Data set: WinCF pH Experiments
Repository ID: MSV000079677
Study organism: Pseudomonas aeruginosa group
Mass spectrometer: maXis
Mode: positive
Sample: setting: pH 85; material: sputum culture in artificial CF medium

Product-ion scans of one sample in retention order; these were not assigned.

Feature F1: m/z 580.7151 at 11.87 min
MZ 95.1016; abundance 13 | MZ 108.0975; abundance 12 | MZ 109.1155; abundance 17 | MZ 111.1341; abundance 11 | MZ 125.0912; abundance 14 | MZ 125.1557; abundance 15 | MZ 126.0937; abundance 12 | MZ 159.8071; abundance 12 | MZ 240.2921; abundance 13 | MZ 254.3160; abundance 56 | MZ 255.3216; abundance 13 | MZ 256.2987; abundance 31 | MZ 268.3310; abundance 21 | MZ 282.3525; abundance 100 | MZ 283.3541; abundance 30 | MZ 284.3358; abundance 32 | MZ 286.3477; abundance 15 | MZ 296.3351; abundance 12 | MZ 311.3362; abundance 17 | MZ 311.3768; abundance 17 | MZ 408.5024; abundance 13 | MZ 452.5393; abundance 15 | MZ 520.6497; abundance 28 | MZ 521.6546; abundance 16 | MZ 562.6610; abundance 13 | MZ 577.5924; abundance 11 | MZ 578.6320; abundance 13 | MZ 578.7318; abundance 18

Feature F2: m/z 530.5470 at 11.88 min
MZ 126.1079; abundance 6 | MZ 132.1043; abundance 6 | MZ 135.1237; abundance 6 | MZ 151.1015; abundance 13 | MZ 154.0614; abundance 5 | MZ 157.0888; abundance 7 | MZ 167.1767; abundance 5 | MZ 191.1475; abundance 6 | MZ 251.1736; abundance 5 | MZ 255.3018; abundance 9 | MZ 286.7378; abundance 7 | MZ 309.3181; abundance 5 | MZ 315.2124; abundance 5 | MZ 320.3116; abundance 6 | MZ 413.0745; abundance 6 | MZ 418.0467; abundance 7 | MZ 444.3463; abundance 5 | MZ 465.3605; abundance 6 | MZ 469.4691; abundance 6 | MZ 485.4118; abundance 9 | MZ 512.6055; abundance 8 | MZ 514.7861; abundance 6 | MZ 527.1865; abundance 7 | MZ 527.6190; abundance 9 | MZ 528.4012; abundance 5 | MZ 528.5685; abundance 100 | MZ 528.6572; abundance 7 | MZ 530.5481; abundance 38

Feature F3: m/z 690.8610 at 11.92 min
MZ 123.1039; abundance 15 | MZ 124.0963; abundance 13 | MZ 124.1184; abundance 13 | MZ 151.1018; abundance 12 | MZ 166.1141; abundance 17 | MZ 217.1061; abundance 19 | MZ 222.2623; abundance 12 | MZ 227.1673; abundance 13 | MZ 243.1420; abundance 14 | MZ 256.2830; abundance 13 | MZ 264.2959; abundance 28 | MZ 284.3240; abundance 16 | MZ 292.3307; abundance 12 | MZ 351.2851; abundance 14 | MZ 365.1721; abundance 13 | MZ 431.1783; abundance 13 | MZ 454.5495; abundance 13 | MZ 490.5578; abundance 34 | MZ 491.5710; abundance 15 | MZ 515.1318; abundance 14 | MZ 531.6128; abundance 15 | MZ 539.6656; abundance 13 | MZ 588.6021; abundance 14 | MZ 687.7335; abundance 22 | MZ 688.6974; abundance 40 | MZ 688.7513; abundance 14 | MZ 688.8483; abundance 13 | MZ 690.8619; abundance 100

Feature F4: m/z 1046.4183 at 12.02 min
MZ 216.9828; abundance 3 | MZ 218.9801; abundance 3 | MZ 411.2493; abundance 3 | MZ 443.0804; abundance 3 | MZ 457.1213; abundance 3 | MZ 466.6607; abundance 4 | MZ 480.6853; abundance 9 | MZ 482.6674; abundance 15 | MZ 483.6676; abundance 3 | MZ 488.5238; abundance 3 | MZ 489.2535; abundance 3 | MZ 508.6815; abundance 4 | MZ 509.5879; abundance 3 | MZ 509.6911; abundance 3 | MZ 510.6999; abundance 8 | MZ 510.7318; abundance 3 | MZ 511.7072; abundance 3 | MZ 531.2524; abundance 3 | MZ 536.7355; abundance 6 | MZ 536.7533; abundance 5 | MZ 537.7372; abundance 3 | MZ 538.7416; abundance 100 | MZ 538.8444; abundance 3 | MZ 539.6225; abundance 2 | MZ 539.7458; abundance 34 | MZ 540.7542; abundance 7 | MZ 593.8246; abundance 3 | MZ 842.4647; abundance 3

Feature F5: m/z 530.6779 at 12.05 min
MZ 109.0707; abundance 6 | MZ 109.1039; abundance 4 | MZ 117.1227; abundance 7 | MZ 133.1239; abundance 7 | MZ 150.1421; abundance 6 | MZ 166.1462; abundance 5 | MZ 167.1206; abundance 4 | MZ 173.1234; abundance 5 | MZ 247.2717; abundance 4 | MZ 251.1919; abundance 5 | MZ 253.1525; abundance 5 | MZ 278.3440; abundance 6 | MZ 291.3046; abundance 4 | MZ 295.2370; abundance 5 | MZ 305.3274; abundance 4 | MZ 357.3149; abundance 6 | MZ 386.7246; abundance 6 | MZ 483.1281; abundance 5 | MZ 485.4425; abundance 5 | MZ 487.5956; abundance 4 | MZ 493.4519; abundance 7 | MZ 509.7122; abundance 5 | MZ 526.1129; abundance 4 | MZ 527.7443; abundance 5 | MZ 528.3817; abundance 4 | MZ 528.7016; abundance 100 | MZ 528.7741; abundance 6 | MZ 530.6783; abundance 52

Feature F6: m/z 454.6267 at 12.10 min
MZ 149.0575; abundance 67 | MZ 161.1352; abundance 60 | MZ 176.1129; abundance 63 | MZ 187.0935; abundance 70 | MZ 190.1420; abundance 70 | MZ 197.1230; abundance 63 | MZ 200.2560; abundance 89 | MZ 227.9922; abundance 67 | MZ 251.2011; abundance 60 | MZ 256.9528; abundance 71 | MZ 270.0479; abundance 78 | MZ 405.1700; abundance 70 | MZ 452.5486; abundance 77 | MZ 452.6854; abundance 100

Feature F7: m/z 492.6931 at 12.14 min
MZ 127.1132; abundance 6 | MZ 138.1466; abundance 6 | MZ 147.1520; abundance 5 | MZ 151.1386; abundance 6 | MZ 152.1694; abundance 6 | MZ 165.0693; abundance 9 | MZ 166.1439; abundance 6 | MZ 200.2546; abundance 11 | MZ 257.1873; abundance 5 | MZ 279.0593; abundance 6 | MZ 313.3013; abundance 6 | MZ 330.6698; abundance 7 | MZ 368.0508; abundance 8 | MZ 441.4135; abundance 5 | MZ 464.7202; abundance 6 | MZ 475.3752; abundance 5 | MZ 476.7416; abundance 7 | MZ 478.6703; abundance 16 | MZ 481.3846; abundance 6 | MZ 487.8796; abundance 6 | MZ 489.6554; abundance 8 | MZ 490.6733; abundance 10 | MZ 492.6915; abundance 100

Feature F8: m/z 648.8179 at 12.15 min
MZ 107.1243; abundance 32 | MZ 109.1316; abundance 34 | MZ 121.1354; abundance 32 | MZ 139.1295; abundance 27 | MZ 139.1444; abundance 34 | MZ 143.1205; abundance 28 | MZ 168.1178; abundance 58 | MZ 222.0117; abundance 32 | MZ 231.0571; abundance 35 | MZ 255.2175; abundance 27 | MZ 262.3236; abundance 40 | MZ 265.3236; abundance 29 | MZ 295.3515; abundance 29 | MZ 307.2569; abundance 32 | MZ 320.2757; abundance 34 | MZ 340.2169; abundance 27 | MZ 379.3885; abundance 31 | MZ 435.4254; abundance 27 | MZ 466.6680; abundance 34 | MZ 520.7443; abundance 38 | MZ 542.4988; abundance 33 | MZ 561.6129; abundance 32 | MZ 563.0413; abundance 30 | MZ 584.7105; abundance 35 | MZ 590.7014; abundance 31 | MZ 630.8074; abundance 49 | MZ 645.6903; abundance 34 | MZ 646.8124; abundance 100

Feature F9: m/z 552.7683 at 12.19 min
MZ 98.1341; abundance 12 | MZ 296.1936; abundance 11 | MZ 464.6588; abundance 35 | MZ 465.6608; abundance 19 | MZ 466.6897; abundance 17 | MZ 467.6707; abundance 14 | MZ 482.6812; abundance 32 | MZ 492.6945; abundance 43 | MZ 493.7036; abundance 28 | MZ 494.6956; abundance 17 | MZ 506.7162; abundance 15 | MZ 508.2099; abundance 14 | MZ 508.2996; abundance 11 | MZ 508.6964; abundance 98 | MZ 508.7820; abundance 13 | MZ 508.8557; abundance 11 | MZ 509.7009; abundance 82 | MZ 510.7069; abundance 100 | MZ 510.8038; abundance 12 | MZ 511.0240; abundance 11 | MZ 511.7124; abundance 41 | MZ 512.7128; abundance 20 | MZ 520.7355; abundance 36 | MZ 521.7506; abundance 17 | MZ 521.8218; abundance 11 | MZ 535.7148; abundance 27 | MZ 550.7852; abundance 48 | MZ 552.7714; abundance 24

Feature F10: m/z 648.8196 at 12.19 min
MZ 103.0710; abundance 53 | MZ 110.1353; abundance 47 | MZ 111.0909; abundance 53 | MZ 125.1643; abundance 50 | MZ 135.1537; abundance 45 | MZ 138.1361; abundance 44 | MZ 140.1290; abundance 52 | MZ 182.8154; abundance 54 | MZ 190.2139; abundance 53 | MZ 191.1226; abundance 59 | MZ 202.8633; abundance 53 | MZ 215.1143; abundance 54 | MZ 236.0925; abundance 41 | MZ 264.3053; abundance 46 | MZ 269.0878; abundance 46 | MZ 281.7535; abundance 45 | MZ 369.3766; abundance 47 | MZ 373.3343; abundance 54 | MZ 478.6899; abundance 49 | MZ 481.4604; abundance 47 | MZ 494.7204; abundance 45 | MZ 511.7332; abundance 42 | MZ 550.7325; abundance 47 | MZ 609.6003; abundance 53 | MZ 631.8227; abundance 48 | MZ 645.6318; abundance 43 | MZ 645.7328; abundance 41 | MZ 646.8173; abundance 100

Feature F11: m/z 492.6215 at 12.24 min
MZ 124.1010; abundance 25 | MZ 176.0861; abundance 24 | MZ 191.1713; abundance 20 | MZ 212.2667; abundance 27 | MZ 226.2890; abundance 27 | MZ 229.1481; abundance 25 | MZ 233.1042; abundance 22 | MZ 240.3002; abundance 26 | MZ 244.2987; abundance 26 | MZ 253.2915; abundance 24 | MZ 254.3196; abundance 80 | MZ 255.3204; abundance 27 | MZ 256.3029; abundance 29 | MZ 268.3357; abundance 100 | MZ 272.3318; abundance 26 | MZ 293.2457; abundance 23 | MZ 320.1619; abundance 28 | MZ 381.2527; abundance 22 | MZ 389.1104; abundance 21 | MZ 399.1426; abundance 27 | MZ 405.2664; abundance 29 | MZ 426.3688; abundance 27 | MZ 445.3933; abundance 20 | MZ 454.5229; abundance 29 | MZ 455.8674; abundance 20 | MZ 474.5440; abundance 26 | MZ 490.3995; abundance 38 | MZ 490.5544; abundance 23

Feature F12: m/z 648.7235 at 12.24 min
MZ 135.0229; abundance 5 | MZ 139.1077; abundance 6 | MZ 139.1425; abundance 5 | MZ 142.1050; abundance 5 | MZ 143.1028; abundance 6 | MZ 143.1385; abundance 6 | MZ 156.1830; abundance 6 | MZ 161.1636; abundance 6 | MZ 211.2398; abundance 6 | MZ 235.1331; abundance 5 | MZ 252.3035; abundance 15 | MZ 264.3063; abundance 100 | MZ 265.3099; abundance 35 | MZ 266.3129; abundance 6 | MZ 279.2663; abundance 5 | MZ 282.3222; abundance 33 | MZ 283.3219; abundance 5 | MZ 284.3379; abundance 7 | MZ 293.1231; abundance 5 | MZ 300.3324; abundance 6 | MZ 315.2437; abundance 5 | MZ 366.4190; abundance 6 | MZ 508.6057; abundance 6 | MZ 591.5876; abundance 9 | MZ 630.7174; abundance 9 | MZ 646.3550; abundance 5 | MZ 646.7256; abundance 15 | MZ 646.7806; abundance 7

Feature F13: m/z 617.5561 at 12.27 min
MZ 109.0809; abundance 27 | MZ 110.0756; abundance 17 | MZ 111.0984; abundance 15 | MZ 124.1004; abundance 12 | MZ 133.0867; abundance 11 | MZ 184.9991; abundance 15 | MZ 190.0789; abundance 9 | MZ 205.1297; abundance 10 | MZ 209.1264; abundance 12 | MZ 264.2859; abundance 11 | MZ 295.2260; abundance 10 | MZ 296.2961; abundance 12 | MZ 297.1967; abundance 13 | MZ 315.1996; abundance 11 | MZ 339.2967; abundance 11 | MZ 341.3945; abundance 11 | MZ 363.3069; abundance 11 | MZ 374.1898; abundance 10 | MZ 377.3806; abundance 12 | MZ 530.5620; abundance 9 | MZ 532.5236; abundance 10 | MZ 553.3621; abundance 10 | MZ 584.6414; abundance 11 | MZ 601.6246; abundance 9 | MZ 602.6929; abundance 11 | MZ 614.6478; abundance 10 | MZ 615.5265; abundance 9 | MZ 617.5590; abundance 100

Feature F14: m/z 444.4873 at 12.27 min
MZ 117.0958; abundance 8 | MZ 118.0896; abundance 9 | MZ 124.0916; abundance 7 | MZ 133.1188; abundance 5 | MZ 134.0815; abundance 7 | MZ 167.1625; abundance 8 | MZ 174.1136; abundance 6 | MZ 176.0786; abundance 6 | MZ 206.2073; abundance 8 | MZ 242.1017; abundance 6 | MZ 249.2681; abundance 6 | MZ 271.1422; abundance 8 | MZ 282.1588; abundance 6 | MZ 305.1658; abundance 9 | MZ 329.2296; abundance 5 | MZ 331.2526; abundance 7 | MZ 331.3213; abundance 6 | MZ 370.4232; abundance 5 | MZ 383.2966; abundance 7 | MZ 399.3162; abundance 4 | MZ 401.3009; abundance 5 | MZ 401.3806; abundance 5 | MZ 402.2572; abundance 4 | MZ 416.2395; abundance 6 | MZ 442.2662; abundance 6 | MZ 442.4715; abundance 6 | MZ 444.4869; abundance 100

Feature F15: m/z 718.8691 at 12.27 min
MZ 148.9913; abundance 18 | MZ 184.0879; abundance 52 | MZ 208.1157; abundance 19 | MZ 209.1235; abundance 18 | MZ 210.1741; abundance 18 | MZ 211.1811; abundance 29 | MZ 223.1795; abundance 17 | MZ 313.2896; abundance 23 | MZ 349.2888; abundance 19 | MZ 417.7333; abundance 18 | MZ 480.5827; abundance 26 | MZ 482.5589; abundance 35 | MZ 491.5613; abundance 21 | MZ 496.6074; abundance 23 | MZ 508.5825; abundance 23 | MZ 517.5606; abundance 17 | MZ 522.5927; abundance 34 | MZ 522.6434; abundance 25 | MZ 538.6238; abundance 17 | MZ 568.5837; abundance 18 | MZ 575.5477; abundance 41 | MZ 576.5494; abundance 18 | MZ 577.5701; abundance 42 | MZ 578.5714; abundance 21 | MZ 591.5335; abundance 21 | MZ 606.5887; abundance 18 | MZ 715.6906; abundance 25 | MZ 718.8680; abundance 100

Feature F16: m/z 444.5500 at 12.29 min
MZ 121.1237; abundance 70 | MZ 133.1349; abundance 83 | MZ 166.1331; abundance 83 | MZ 176.1900; abundance 100 | MZ 179.0036; abundance 45 | MZ 188.2267; abundance 90 | MZ 216.1301; abundance 77 | MZ 222.2609; abundance 75 | MZ 228.1651; abundance 45 | MZ 252.1924; abundance 49 | MZ 265.2412; abundance 85 | MZ 289.1160; abundance 73 | MZ 304.2190; abundance 65 | MZ 311.2567; abundance 49 | MZ 331.3345; abundance 39 | MZ 358.3231; abundance 55 | MZ 361.3929; abundance 59 | MZ 399.3396; abundance 73 | MZ 399.3714; abundance 45 | MZ 403.4341; abundance 54 | MZ 436.4972; abundance 37 | MZ 441.4497; abundance 51 | MZ 442.3775; abundance 72 | MZ 442.4193; abundance 38 | MZ 442.7037; abundance 56

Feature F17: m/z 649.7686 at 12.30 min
MZ 112.1192; abundance 4 | MZ 135.1450; abundance 5 | MZ 139.1223; abundance 4 | MZ 140.1360; abundance 3 | MZ 141.1285; abundance 4 | MZ 142.1508; abundance 3 | MZ 143.1105; abundance 8 | MZ 193.2411; abundance 3 | MZ 211.2507; abundance 5 | MZ 251.2052; abundance 3 | MZ 258.9619; abundance 3 | MZ 264.3232; abundance 100 | MZ 264.9369; abundance 3 | MZ 265.3279; abundance 22 | MZ 282.3354; abundance 21 | MZ 310.3761; abundance 3 | MZ 336.4056; abundance 3 | MZ 421.4522; abundance 3 | MZ 489.5992; abundance 4 | MZ 508.6624; abundance 3 | MZ 510.6586; abundance 7 | MZ 548.6691; abundance 3 | MZ 590.6549; abundance 3 | MZ 612.7382; abundance 4 | MZ 630.7433; abundance 5 | MZ 634.7894; abundance 3 | MZ 646.7665; abundance 4 | MZ 647.7659; abundance 5

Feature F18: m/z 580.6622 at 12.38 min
MZ 135.1238; abundance 13 | MZ 141.1787; abundance 14 | MZ 254.2955; abundance 32 | MZ 255.2994; abundance 15 | MZ 256.2756; abundance 17 | MZ 268.3157; abundance 20 | MZ 270.3177; abundance 11 | MZ 282.3256; abundance 100 | MZ 283.3289; abundance 31 | MZ 284.3067; abundance 22 | MZ 284.3410; abundance 16 | MZ 296.3466; abundance 14 | MZ 298.3188; abundance 17 | MZ 311.3026; abundance 13 | MZ 352.4077; abundance 11 | MZ 492.5720; abundance 21 | MZ 493.5771; abundance 16 | MZ 520.6114; abundance 50 | MZ 521.6142; abundance 14 | MZ 524.6049; abundance 13 | MZ 536.6057; abundance 19 | MZ 537.5956; abundance 18 | MZ 538.6203; abundance 25 | MZ 562.6199; abundance 17 | MZ 577.5750; abundance 12 | MZ 578.6109; abundance 13 | MZ 578.6586; abundance 12 | MZ 580.6617; abundance 11

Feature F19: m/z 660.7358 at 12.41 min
MZ 96.0781; abundance 12 | MZ 116.0265; abundance 11 | MZ 124.1022; abundance 12 | MZ 125.0966; abundance 20 | MZ 145.0686; abundance 14 | MZ 150.1209; abundance 11 | MZ 151.1115; abundance 15 | MZ 174.1861; abundance 12 | MZ 211.2362; abundance 13 | MZ 280.3446; abundance 14 | MZ 294.2737; abundance 10 | MZ 295.1884; abundance 11 | MZ 295.3182; abundance 12 | MZ 319.2687; abundance 10 | MZ 323.3595; abundance 13 | MZ 387.4561; abundance 11 | MZ 447.4459; abundance 11 | MZ 448.4178; abundance 13 | MZ 508.6060; abundance 11 | MZ 551.3914; abundance 13 | MZ 591.5808; abundance 25 | MZ 591.7405; abundance 10 | MZ 594.5632; abundance 11 | MZ 597.5577; abundance 11 | MZ 635.5925; abundance 11 | MZ 657.7798; abundance 13 | MZ 658.6969; abundance 28 | MZ 660.7372; abundance 100

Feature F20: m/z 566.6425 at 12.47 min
MZ 97.1120; abundance 13 | MZ 112.1091; abundance 12 | MZ 144.0822; abundance 11 | MZ 226.2689; abundance 16 | MZ 242.2704; abundance 13 | MZ 253.1539; abundance 10 | MZ 253.2931; abundance 13 | MZ 254.2999; abundance 28 | MZ 264.2834; abundance 32 | MZ 268.3129; abundance 19 | MZ 281.7491; abundance 12 | MZ 282.3345; abundance 100 | MZ 283.3326; abundance 27 | MZ 284.3154; abundance 14 | MZ 285.3175; abundance 28 | MZ 300.3081; abundance 13 | MZ 338.0171; abundance 15 | MZ 464.5563; abundance 19 | MZ 480.5786; abundance 12 | MZ 506.6122; abundance 15 | MZ 507.5971; abundance 15 | MZ 508.5730; abundance 36 | MZ 509.5807; abundance 12 | MZ 510.5923; abundance 13 | MZ 520.6118; abundance 21 | MZ 548.6285; abundance 15 | MZ 564.5286; abundance 14 | MZ 564.6468; abundance 35

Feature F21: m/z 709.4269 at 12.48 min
MZ 174.1541; abundance 12 | MZ 201.1247; abundance 16 | MZ 229.1115; abundance 16 | MZ 239.8870; abundance 15 | MZ 259.2695; abundance 18 | MZ 277.2261; abundance 12 | MZ 326.2254; abundance 13 | MZ 367.2741; abundance 14 | MZ 374.3366; abundance 15 | MZ 399.3208; abundance 13 | MZ 407.3974; abundance 13 | MZ 408.4935; abundance 12 | MZ 426.3917; abundance 14 | MZ 482.5733; abundance 13 | MZ 495.5962; abundance 15 | MZ 507.1487; abundance 12 | MZ 508.5702; abundance 15 | MZ 510.5909; abundance 19 | MZ 522.6607; abundance 15 | MZ 562.5891; abundance 12 | MZ 578.5623; abundance 12 | MZ 589.5928; abundance 12 | MZ 643.5707; abundance 100 | MZ 644.5772; abundance 15 | MZ 644.6262; abundance 13 | MZ 707.0423; abundance 12 | MZ 707.5657; abundance 14 | MZ 709.4294; abundance 20

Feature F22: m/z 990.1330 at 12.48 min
MZ 123.1137; abundance 2 | MZ 302.2463; abundance 2 | MZ 342.9323; abundance 2 | MZ 371.2009; abundance 2 | MZ 449.4148; abundance 2 | MZ 454.5265; abundance 5 | MZ 470.3965; abundance 2 | MZ 480.5819; abundance 39 | MZ 481.5835; abundance 21 | MZ 482.0902; abundance 2 | MZ 482.4543; abundance 2 | MZ 482.5610; abundance 100 | MZ 483.5661; abundance 32 | MZ 484.4387; abundance 2 | MZ 484.5670; abundance 7 | MZ 494.5907; abundance 5 | MZ 508.5748; abundance 4 | MZ 509.5825; abundance 4 | MZ 522.6317; abundance 22 | MZ 522.7246; abundance 3 | MZ 523.6348; abundance 9 | MZ 524.6238; abundance 4 | MZ 524.6587; abundance 3 | MZ 525.6202; abundance 3 | MZ 797.0662; abundance 2 | MZ 803.9561; abundance 2 | MZ 806.1896; abundance 2 | MZ 850.7280; abundance 3

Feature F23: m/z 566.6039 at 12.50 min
MZ 149.0202; abundance 14 | MZ 149.1358; abundance 13 | MZ 165.1635; abundance 11 | MZ 178.1598; abundance 10 | MZ 183.2098; abundance 10 | MZ 226.2535; abundance 10 | MZ 241.0691; abundance 11 | MZ 242.2805; abundance 13 | MZ 254.2808; abundance 47 | MZ 264.2650; abundance 28 | MZ 265.2807; abundance 11 | MZ 268.2941; abundance 14 | MZ 282.2764; abundance 12 | MZ 282.3123; abundance 100 | MZ 283.3151; abundance 30 | MZ 284.2895; abundance 33 | MZ 296.3242; abundance 12 | MZ 312.3169; abundance 15 | MZ 464.5213; abundance 13 | MZ 465.5093; abundance 16 | MZ 466.5228; abundance 11 | MZ 478.5359; abundance 23 | MZ 506.5658; abundance 12 | MZ 510.5557; abundance 27 | MZ 511.5606; abundance 12 | MZ 520.5773; abundance 28 | MZ 549.5680; abundance 12 | MZ 564.6092; abundance 18

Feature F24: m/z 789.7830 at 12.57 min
MZ 116.8754; abundance 8 | MZ 121.1215; abundance 7 | MZ 124.1087; abundance 8 | MZ 177.8484; abundance 8 | MZ 184.1116; abundance 100 | MZ 265.3058; abundance 7 | MZ 278.3336; abundance 7 | MZ 460.1007; abundance 7 | MZ 494.6687; abundance 20 | MZ 495.6773; abundance 27 | MZ 496.7823; abundance 12 | MZ 504.5981; abundance 12 | MZ 508.6913; abundance 7 | MZ 510.6648; abundance 26 | MZ 510.7438; abundance 11 | MZ 511.6717; abundance 15 | MZ 512.6685; abundance 9 | MZ 522.7083; abundance 16 | MZ 523.7104; abundance 7 | MZ 533.4920; abundance 7 | MZ 538.7012; abundance 8 | MZ 709.5245; abundance 12 | MZ 710.5103; abundance 7 | MZ 713.3235; abundance 8 | MZ 747.8079; abundance 7 | MZ 786.9502; abundance 11 | MZ 787.9817; abundance 11 | MZ 789.7791; abundance 11

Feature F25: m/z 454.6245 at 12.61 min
MZ 135.0385; abundance 69 | MZ 161.1774; abundance 90 | MZ 189.1623; abundance 83 | MZ 201.1704; abundance 70 | MZ 219.2009; abundance 84 | MZ 254.3069; abundance 78 | MZ 264.2690; abundance 69 | MZ 293.3662; abundance 62 | MZ 372.7871; abundance 91 | MZ 375.4212; abundance 84 | MZ 399.3345; abundance 66 | MZ 411.3381; abundance 99 | MZ 414.2464; abundance 78 | MZ 420.2237; abundance 65 | MZ 441.4415; abundance 100

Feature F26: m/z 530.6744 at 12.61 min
MZ 95.0766; abundance 14 | MZ 118.1181; abundance 11 | MZ 153.1009; abundance 7 | MZ 200.2269; abundance 13 | MZ 220.2411; abundance 10 | MZ 233.2322; abundance 9 | MZ 280.3439; abundance 10 | MZ 283.2060; abundance 8 | MZ 333.3646; abundance 8 | MZ 336.4025; abundance 13 | MZ 337.1468; abundance 8 | MZ 350.3681; abundance 11 | MZ 365.3623; abundance 10 | MZ 385.4254; abundance 7 | MZ 387.4385; abundance 11 | MZ 402.3037; abundance 8 | MZ 484.4370; abundance 7 | MZ 484.5727; abundance 9 | MZ 485.5229; abundance 7 | MZ 485.5667; abundance 7 | MZ 491.6664; abundance 12 | MZ 507.7451; abundance 13 | MZ 511.6545; abundance 7 | MZ 527.7253; abundance 13 | MZ 528.6963; abundance 100 | MZ 530.6720; abundance 24

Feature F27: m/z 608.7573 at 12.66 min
MZ 111.1330; abundance 6 | MZ 121.0829; abundance 7 | MZ 125.0896; abundance 12 | MZ 264.3093; abundance 12 | MZ 265.1782; abundance 7 | MZ 282.3542; abundance 100 | MZ 284.3322; abundance 21 | MZ 285.3380; abundance 19 | MZ 299.3605; abundance 7 | MZ 311.3889; abundance 10 | MZ 313.3296; abundance 7 | MZ 441.8799; abundance 7 | MZ 482.5896; abundance 5 | MZ 485.3487; abundance 7 | MZ 487.0320; abundance 7 | MZ 492.6770; abundance 6 | MZ 520.6630; abundance 19 | MZ 521.6602; abundance 8 | MZ 535.5157; abundance 6 | MZ 539.6733; abundance 6 | MZ 540.6945; abundance 6 | MZ 552.7800; abundance 6 | MZ 554.6668; abundance 10 | MZ 561.5549; abundance 6 | MZ 579.7235; abundance 5 | MZ 590.7112; abundance 8 | MZ 606.6453; abundance 7 | MZ 608.7505; abundance 15

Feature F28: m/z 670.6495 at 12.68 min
MZ 124.0918; abundance 12 | MZ 125.0903; abundance 12 | MZ 155.0755; abundance 11 | MZ 161.0635; abundance 13 | MZ 162.0591; abundance 11 | MZ 166.1021; abundance 11 | MZ 174.1502; abundance 17 | MZ 191.1406; abundance 15 | MZ 257.1529; abundance 14 | MZ 283.2727; abundance 22 | MZ 297.2943; abundance 12 | MZ 298.2998; abundance 12 | MZ 311.1981; abundance 13 | MZ 330.2964; abundance 13 | MZ 375.2766; abundance 13 | MZ 412.4090; abundance 16 | MZ 412.4373; abundance 11 | MZ 413.3744; abundance 14 | MZ 494.5948; abundance 16 | MZ 495.5988; abundance 15 | MZ 512.6076; abundance 11 | MZ 536.5941; abundance 11 | MZ 537.5986; abundance 24 | MZ 540.6053; abundance 13 | MZ 667.4970; abundance 14 | MZ 667.6465; abundance 18 | MZ 668.0621; abundance 11 | MZ 670.6547; abundance 100

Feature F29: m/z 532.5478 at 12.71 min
MZ 125.0530; abundance 12 | MZ 137.0700; abundance 12 | MZ 147.8129; abundance 9 | MZ 156.1764; abundance 12 | MZ 179.0469; abundance 13 | MZ 199.0550; abundance 13 | MZ 232.7626; abundance 9 | MZ 237.2237; abundance 19 | MZ 240.2620; abundance 9 | MZ 252.2895; abundance 10 | MZ 256.2687; abundance 13 | MZ 263.2840; abundance 10 | MZ 266.2111; abundance 11 | MZ 270.3155; abundance 12 | MZ 284.2957; abundance 22 | MZ 287.1542; abundance 15 | MZ 310.3067; abundance 10 | MZ 346.3521; abundance 9 | MZ 371.0726; abundance 10 | MZ 419.4711; abundance 11 | MZ 487.4040; abundance 12 | MZ 505.3203; abundance 14 | MZ 512.5284; abundance 10 | MZ 519.2829; abundance 10 | MZ 529.5620; abundance 14 | MZ 530.3762; abundance 9 | MZ 530.5163; abundance 25 | MZ 532.5500; abundance 100

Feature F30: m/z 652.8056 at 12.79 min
MZ 111.1417; abundance 64 | MZ 125.0536; abundance 79 | MZ 129.0942; abundance 92 | MZ 132.1388; abundance 95 | MZ 135.1542; abundance 66 | MZ 143.1434; abundance 67 | MZ 264.2758; abundance 57 | MZ 265.1718; abundance 66 | MZ 268.2237; abundance 58 | MZ 294.3038; abundance 71 | MZ 302.3768; abundance 66 | MZ 319.3585; abundance 87 | MZ 333.3323; abundance 84 | MZ 341.3105; abundance 72 | MZ 421.4237; abundance 96 | MZ 492.6829; abundance 70 | MZ 510.7270; abundance 74 | MZ 538.7368; abundance 67 | MZ 540.7440; abundance 57 | MZ 562.7051; abundance 72 | MZ 564.8293; abundance 74 | MZ 605.6173; abundance 79 | MZ 616.7835; abundance 58 | MZ 616.9472; abundance 62 | MZ 633.7009; abundance 63 | MZ 649.6805; abundance 100 | MZ 650.5168; abundance 61 | MZ 650.8206; abundance 70
